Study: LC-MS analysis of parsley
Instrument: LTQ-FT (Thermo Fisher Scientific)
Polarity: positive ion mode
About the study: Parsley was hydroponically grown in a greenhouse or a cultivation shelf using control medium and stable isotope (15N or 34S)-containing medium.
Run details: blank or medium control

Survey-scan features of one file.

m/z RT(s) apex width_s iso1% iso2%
249.206 308 9.0e3 9 - -
172.169 310 7.1e3 20 - -
581.567 315 5.3e3 21 - -
526.182 315 4.7e3 21 - -
581.580 317 7.7e3 30 - -
526.194 317 7.3e3 30 - -
480.438 317 5.6e3 24 - -
650.001 319 7.2e3 23 - -
613.890 319 5.8e3 26 - -
736.665 319 5.2e3 13 - -
690.624 319 4.7e3 26 - -
581.593 326 5.7e3 11 - -
526.204 328 5.5e3 11 - -
650.013 328 5.4e3 11 - -
249.206 333 1.1e4 32 15 -
392.287 333 6.9e3 197 - -
613.931 333 4.8e3 11 - -
581.620 335 8.0e3 11 - -
526.229 335 7.6e3 11 - -
613.912 338 5.2e3 25 - -
650.025 340 5.9e3 16 - -
581.602 347 7.6e3 23 - -
690.645 349 4.7e3 41 - -
266.232 351 1.0e4 116 11 -
480.455 351 5.2e3 52 - -
249.206 353 1.1e4 30 - -
480.436 353 4.7e3 14 - -
279.159 356 5.0e3 54 - -
581.612 358 7.4e3 20 - -
526.222 358 6.7e3 25 - -
650.038 358 6.7e3 18 - -
613.927 358 4.8e3 27 - -
650.024 360 4.7e3 14 - -
650.029 369 5.1e3 14 - -
581.575 372 6.7e3 20 - -
526.190 372 6.7e3 27 - -
649.993 372 6.1e3 23 - -
526.195 374 6.1e3 32 - -
279.159 374 5.4e3 75 - -
581.592 381 6.5e3 45 - -
581.583 383 7.1e3 27 - -
526.201 383 6.5e3 16 - -
480.446 383 4.8e3 18 - -
613.896 383 4.8e3 27 - -
581.603 390 6.5e3 25 - -
613.907 392 4.8e3 36 - -
581.612 394 5.2e3 23 - -
249.206 399 9.4e3 27 - -
287.221 399 7.3e3 168 - -
249.206 417 9.8e3 27 - -
526.192 419 7.4e3 14 - -
649.996 419 7.1e3 16 - -
613.885 419 5.2e3 27 - -
736.660 419 4.8e3 32 - -
1381.199 419 4.8e3 25 - -
581.577 422 8.1e3 16 - -
581.600 426 6.4e3 11 - -
526.188 431 7.3e3 30 - -
480.434 431 5.7e3 11 - -
526.205 437 6.7e3 14 - -
736.678 437 5.0e3 27 - -
480.448 437 4.8e3 30 - -
581.598 440 7.4e3 18 - -
650.022 440 6.5e3 18 - -
279.159 440 6.0e3 79 - -
581.607 442 4.7e3 16 - -
581.584 449 6.5e3 16 - -
526.192 449 6.3e3 16 - -
649.998 451 5.6e3 9 - -
526.199 451 4.9e3 29 - -
266.232 456 9.5e3 59 - -
581.617 456 6.5e3 9 - -
650.037 456 5.9e3 18 - -
526.225 456 5.1e3 14 - -
581.598 462 7.7e3 16 - -
526.209 462 7.0e3 20 - -
650.020 462 6.9e3 9 - -
736.690 462 5.1e3 9 - -
480.456 462 4.7e3 9 - -
249.206 471 9.9e3 61 - -
526.200 474 7.8e3 16 - -
581.589 474 7.5e3 14 - -
650.009 474 7.0e3 18 - -
480.444 474 5.8e3 16 - -
613.899 474 5.2e3 20 - -
649.988 480 5.5e3 14 - -
581.573 483 8.0e3 9 - -
526.189 483 7.6e3 11 - -
287.221 483 6.9e3 134 - -
649.995 483 6.6e3 23 - -
613.886 483 5.5e3 16 - -
480.435 483 5.5e3 14 - -
736.652 483 4.9e3 9 - -
581.565 485 5.3e3 7 - -
613.906 487 5.2e3 9 - -
436.342 492 9.7e3 313 - -
526.203 492 7.9e3 27 - -
249.206 494 8.6e3 23 - -
581.575 494 5.1e3 16 - -
613.898 496 6.1e3 23 - -
552.512 496 4.7e3 34 - -
581.585 498 8.0e3 41 - -
650.007 498 7.7e3 29 - -
526.213 501 6.9e3 18 - -
650.024 501 6.5e3 20 - -
480.451 501 5.2e3 32 - -
581.604 505 5.0e3 29 - -
249.206 512 9.0e3 20 - -
304.248 517 7.2e3 231 23 -
581.563 517 5.3e3 9 - -
249.206 526 9.6e3 13 - -
526.207 526 6.6e3 25 - -
650.016 526 6.6e3 13 - -
613.907 526 5.0e3 11 - -
581.606 528 6.6e3 7 - -
650.028 528 6.3e3 9 - -
526.216 528 6.2e3 11 - -
480.459 528 4.7e3 11 - -
279.159 530 6.0e3 93 - -
249.206 537 8.6e3 18 21 -
581.566 539 7.6e3 31 - -
526.182 539 6.4e3 11 - -
649.984 539 6.3e3 16 - -
613.873 539 5.1e3 14 - -
480.427 539 4.9e3 25 - -
649.997 541 7.6e3 58 - -
736.660 541 4.9e3 20 - -
690.620 541 4.8e3 23 - -
526.193 553 7.8e3 29 - -
266.232 557 9.7e3 147 - -
613.899 557 5.8e3 18 - -
581.588 559 8.9e3 20 - -
526.200 559 7.5e3 20 - -
650.008 559 7.5e3 34 - -
613.890 559 6.0e3 36 - -
736.671 559 5.8e3 25 - -
516.975 559 5.3e3 279 - -
1381.211 559 5.1e3 20 - -
690.633 559 5.0e3 68 - -
581.579 562 7.0e3 16 - -
480.439 562 6.1e3 34 - -
581.610 570 6.0e3 11 - -
526.219 570 5.7e3 18 - -
581.603 573 6.0e3 41 - -
526.213 575 5.4e3 19 - -
581.560 577 7.8e3 11 - -
613.872 577 4.9e3 7 - -
581.598 580 8.5e3 19 - -
526.209 580 7.8e3 26 - -
480.452 580 5.9e3 28 - -
613.908 580 5.7e3 19 - -
736.682 580 5.2e3 39 - -
650.021 582 7.2e3 23 - -
690.646 582 5.2e3 28 - -
249.206 584 8.3e3 21 - -
581.580 592 8.8e3 27 - -
526.193 592 7.7e3 11 - -
480.437 592 5.8e3 26 - -
613.889 592 5.8e3 14 - -
690.623 592 5.1e3 11 - -
552.502 592 4.9e3 20 - -
1381.214 592 4.7e3 32 - -
649.997 594 6.5e3 20 - -
736.667 594 5.4e3 28 - -
480.445 598 6.0e3 48 - -
287.221 601 6.0e3 70 26 -
526.183 601 5.4e3 11 - -
581.567 605 6.0e3 23 - -
649.985 607 5.6e3 20 - -
526.178 607 5.5e3 16 - -
279.159 607 4.9e3 34 - -
581.615 610 4.7e3 16 - -
279.159 621 5.3e3 47 - -
526.183 621 4.8e3 11 - -
309.203 628 5.7e3 11 - -
413.266 632 8.9e3 29 27 -
581.573 632 6.6e3 13 - -
649.995 632 5.9e3 15 - -
668.869 632 5.5e3 7 - -
906.824 634 1.1e4 11 - -
581.607 634 1.0e4 24 - -
480.460 634 7.7e3 11 - -
690.651 634 6.4e3 40 - -
552.526 634 6.3e3 20 - -
1105.026 634 5.3e3 18 - -
850.028 634 4.8e3 22 - -
613.915 636 7.7e3 29 - -
736.694 636 6.7e3 22 - -
526.226 636 6.5e3 38 - -
1381.252 636 5.6e3 36 - -
581.617 643 6.4e3 38 - -
581.588 648 7.9e3 11 - -
526.200 648 7.4e3 11 - -
650.007 648 6.8e3 16 - -
266.232 650 6.2e3 13 - -
480.455 654 5.7e3 45 - -
613.908 654 5.4e3 45 - -
552.519 654 4.7e3 45 - -
650.032 661 6.1e3 22 - -
613.920 661 4.9e3 22 - -
